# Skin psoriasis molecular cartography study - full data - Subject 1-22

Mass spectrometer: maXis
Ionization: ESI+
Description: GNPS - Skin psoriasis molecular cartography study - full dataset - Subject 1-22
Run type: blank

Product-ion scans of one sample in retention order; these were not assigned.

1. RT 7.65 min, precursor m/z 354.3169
354.3177;1000
331.3029;965
332.3085;290
313.2911;258
95.0159;71
131.0939;52
295.2850;41
155.1273;39
75.0245;38
333.2986;38
310.1122;36
99.0633;33
296.2882;33
212.0466;32
107.0502;32
262.2294;31
97.0442;29
129.0680;29
149.0945;29
314.2944;29
238.1777;27
182.1406;27
274.1278;27
298.0545;26
233.2147;25
238.9377;25
166.0909;24
251.2748;24
313.2433;22
349.3236;21
135.0800;20
189.0675;19
230.1313;19
231.1417;16
280.3478;12

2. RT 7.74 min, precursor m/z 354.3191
331.3026;1000
354.3198;897
332.3066;358
313.2951;166
314.2934;123
349.3152;80
113.0767;74
97.1007;73
333.2952;59
147.0791;58
333.3185;54
285.2695;43
125.1335;38
295.2908;38
101.0417;37
150.1052;35
131.0910;32
225.1118;30
99.0606;30
141.1122;29
336.3165;26
269.0984;25
233.1502;23
119.0753;22
244.2101;22
231.1163;21
293.2762;20
253.2942;19
129.0733;16
181.1554;12

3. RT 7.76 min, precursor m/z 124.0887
124.0854;1000
95.0702;62

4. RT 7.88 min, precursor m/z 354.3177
331.3023;1000
354.3181;771
332.3040;286
313.2926;239
333.3049;121
349.3091;68
79.0186;52
95.0140;48
131.0878;46
314.2992;45
251.2680;34
117.0729;34
119.0863;30
77.0031;28
297.1935;28
253.1026;28
107.9684;27
161.1011;27
350.3208;27
193.0802;27
139.1436;26
153.9755;26
132.0956;25
335.1700;25
107.0527;23
315.2950;23
137.0538;22
153.1593;21
147.0867;21
294.1327;21
303.2911;21
257.2224;20
155.1215;19
250.9694;19
96.9156;18
113.0769;18

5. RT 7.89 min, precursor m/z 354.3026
331.3152;1000
332.3097;402
349.3188;227
313.3158;188
332.2806;163
113.0888;153
349.3517;130
350.3489;126
313.2873;122
329.2831;116
161.0792;109
333.3139;99
95.0224;98
210.0936;97
103.0536;86
131.1016;86
100.0488;77
204.2019;77
113.1401;76
117.0690;75
159.1068;75
101.0505;69
147.0959;69
99.0705;66
226.9892;64
295.3142;62
322.1703;58
314.2980;54
315.2985;52
334.3149;52
180.1267;44
331.0529;39
230.1340;37
101.0280;35
275.2136;35
349.6944;35

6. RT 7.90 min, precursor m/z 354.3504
331.3054;1000
332.3069;204
313.2977;185
97.0482;102
117.0746;97
147.0855;87
349.3181;76
333.3007;50
121.0677;45
131.0865;42
114.0800;37
251.2847;37
314.3001;34
295.2813;33
245.2310;31
189.0686;30
211.2411;30
145.1128;28
99.0457;28
253.2966;28
221.2353;27
161.9954;26
152.0130;25
167.1288;24
295.3078;24
115.0619;23
211.0481;22
113.0763;21
173.1299;21
329.2924;21
309.1867;21
330.2881;21
225.2140;20
317.1627;18
350.3158;18
135.0836;17

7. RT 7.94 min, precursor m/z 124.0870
124.0868;1000
124.0371;144
123.0993;20

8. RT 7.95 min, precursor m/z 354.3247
331.3043;1000
332.3064;239
313.2929;182
131.0870;108
95.0163;90
99.0654;73
252.2752;49
103.0612;48
149.0972;47
168.0357;45
286.2708;41
117.0911;39
253.1046;37
349.2940;35
113.0868;34
336.3188;33
296.1421;28
135.0874;26
293.2632;26
333.2809;26
313.1101;24
118.0313;24
275.2419;23
259.1061;22
314.2969;22
336.2075;21
352.1839;21
289.2563;21
331.1912;19
329.2909;15
150.1595;12

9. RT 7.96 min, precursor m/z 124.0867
124.0864;1000
83.9382;13

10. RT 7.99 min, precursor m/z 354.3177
331.3029;1000
354.3188;820
332.3067;236
313.2959;197
349.3045;87
77.0041;66
314.2935;65
295.2802;56
79.0542;53
350.3187;48
289.2542;47
99.0589;43
117.0740;41
119.0769;39
333.3085;38
75.0223;34
229.1988;33
137.0509;32
224.0953;30
119.0922;30
312.2795;28
229.1200;28
215.1635;27
216.9323;27
145.0972;25
131.0947;24
195.1437;22
147.0838;22
329.2816;20
301.2546;19
113.0751;18
227.1882;18
294.2711;18
337.2277;17
228.1021;16
333.6825;15

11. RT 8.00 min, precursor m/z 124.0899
124.0849;1000
124.0343;145
123.0904;73
123.1632;23
122.8605;7

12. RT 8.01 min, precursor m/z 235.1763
86.0965;1000
188.2007;77

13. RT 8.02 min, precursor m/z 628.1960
371.0977;1000
355.0692;715
223.0624;614
372.1021;562
285.0089;462
299.0588;444
359.0285;285
446.1259;274
445.1233;238
356.0669;217
373.0995;210
266.9980;187
281.0524;181
225.0698;162
167.0511;159
225.0403;157
287.0005;136
297.0864;122
315.0928;115
374.1103;112
341.0121;108
429.0818;106
195.1067;88
448.1227;85
374.0802;84
286.0079;78
357.0783;78
87.0450;74
282.0543;74
235.1647;72
134.1195;70
224.0595;69
227.0405;66
153.0040;63
268.9972;63
300.0510;62

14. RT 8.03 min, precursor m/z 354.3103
331.3005;1000
313.2928;252
117.0717;196
349.3140;151
131.0880;123
332.3004;101
95.0158;84
333.3088;75
85.0506;69
111.1222;68
147.0886;68
149.1008;64
151.0584;64
208.0448;58
331.2569;55
283.2489;48
303.2653;48
161.1359;47
157.1072;46
253.2373;46
148.0774;45
301.2522;44
99.0572;43
101.0434;43
135.0854;41
181.1908;41
129.0715;40
223.1050;40
317.2083;34
296.1575;33
284.2491;33
295.2876;33
331.7895;31
261.2222;30
286.2618;28
230.1422;27

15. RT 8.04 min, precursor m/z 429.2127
429.2121;1000
317.0861;106
324.3300;38
219.0430;28
237.1091;28
204.9610;27
286.9242;24
325.3431;24
424.1742;18
317.8687;14
230.1262;13
320.0863;13

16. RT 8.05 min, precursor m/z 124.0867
124.0873;1000
124.0401;116
123.0800;36
124.4750;17

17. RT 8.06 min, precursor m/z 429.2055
324.3253;1000
317.0903;578
319.0804;378
427.2478;226
183.9796;222
163.0723;213
225.8831;209
406.3231;191
331.2992;161
411.2856;130
427.1969;130
199.1516;122
427.3866;117
325.3113;78
327.1254;57

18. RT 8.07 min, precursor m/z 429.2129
429.2083;1000
324.3277;196
317.0816;181
427.3946;69
204.9560;67
249.0862;60
187.0512;56
341.2913;54
427.2441;53
111.0058;52
301.1740;48
195.1025;47
359.2234;47
279.0740;46
357.1439;42
387.1711;42
170.0726;35
410.1003;33
353.1579;27
394.2604;26
324.6948;19

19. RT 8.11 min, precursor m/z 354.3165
331.3015;1000
354.3199;929
332.3090;304
313.2921;301
349.3096;111
131.0908;73
147.0846;72
117.0718;70
111.0622;44
141.1088;44
273.2226;39
112.0791;38
101.0687;36
111.1181;35
333.3062;35
85.0993;31
149.0962;31
127.0947;30
181.1892;30
314.3058;30
157.1027;30
336.3188;30
113.0211;28
209.1150;28
95.0148;27
233.1786;27
267.1544;27
311.2755;27
107.0490;27
271.2610;27
295.2877;25
307.2635;25
192.1446;25
321.1844;25
261.2181;20
315.2910;20

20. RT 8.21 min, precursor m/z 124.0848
124.0865;1000
124.0417;131
123.0937;36
123.0776;23
124.1626;12

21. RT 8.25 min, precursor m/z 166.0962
166.0963;1000
125.0749;166
124.0856;106
107.0544;84
125.0933;82
148.0809;66
123.0438;65

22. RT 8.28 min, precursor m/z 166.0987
166.0979;1000
112.0865;67
148.0900;59
85.0657;50
107.0540;48
124.0863;48
149.0748;18

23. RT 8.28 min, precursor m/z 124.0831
124.0857;1000
107.0576;25
108.0605;6

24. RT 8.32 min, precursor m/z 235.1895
86.0954;1000
87.0983;193
208.1618;177
218.0564;177
131.0340;153

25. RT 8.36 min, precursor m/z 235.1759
86.0949;1000

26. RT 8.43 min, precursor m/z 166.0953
166.0982;1000
124.0860;423
148.0850;125
134.8242;34
125.0789;27

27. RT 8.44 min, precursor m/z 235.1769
86.0934;1000
149.0800;282
219.0825;109
167.9920;99
91.0850;60
167.9225;39

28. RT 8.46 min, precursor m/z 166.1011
166.0980;1000
124.0865;185
125.0882;25
125.0640;22

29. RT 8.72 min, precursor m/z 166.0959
166.0963;1000
124.0852;150
125.0693;59
125.0858;34

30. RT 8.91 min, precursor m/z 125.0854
125.0863;1000
108.0780;107

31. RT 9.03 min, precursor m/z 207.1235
207.1218;1000
165.1128;239
166.0947;179
148.0841;70
149.0853;61
150.0700;61
165.0812;61
147.0447;45
166.1934;22
190.8184;15

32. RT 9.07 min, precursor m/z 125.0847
124.0862;1000
125.0854;214
124.0360;18
123.9650;9
125.0295;8

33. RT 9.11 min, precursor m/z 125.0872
124.0872;1000
125.0878;158
125.0727;123
124.0344;43
125.0333;11

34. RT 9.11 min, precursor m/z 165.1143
165.1120;1000
124.0867;852
123.0865;230

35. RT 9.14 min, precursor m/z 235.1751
86.0950;1000
105.0044;88
190.1521;88

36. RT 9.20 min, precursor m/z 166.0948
166.0974;1000
124.0873;147
125.0678;51
151.0079;28
148.0934;25

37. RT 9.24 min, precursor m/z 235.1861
86.0943;1000
168.0373;128
104.0027;91
193.0683;71

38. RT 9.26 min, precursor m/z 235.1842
235.1815;1000
86.0973;172
190.1625;31
190.0231;25

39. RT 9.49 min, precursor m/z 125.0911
108.0808;1000
108.0605;895

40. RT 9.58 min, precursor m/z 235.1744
86.0969;1000
219.0858;128
87.0974;123
210.0513;59

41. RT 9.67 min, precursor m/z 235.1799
235.1812;1000
86.0944;120

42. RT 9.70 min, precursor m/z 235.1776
235.1810;1000
86.0938;110
193.9541;22
148.0064;19
191.0095;17
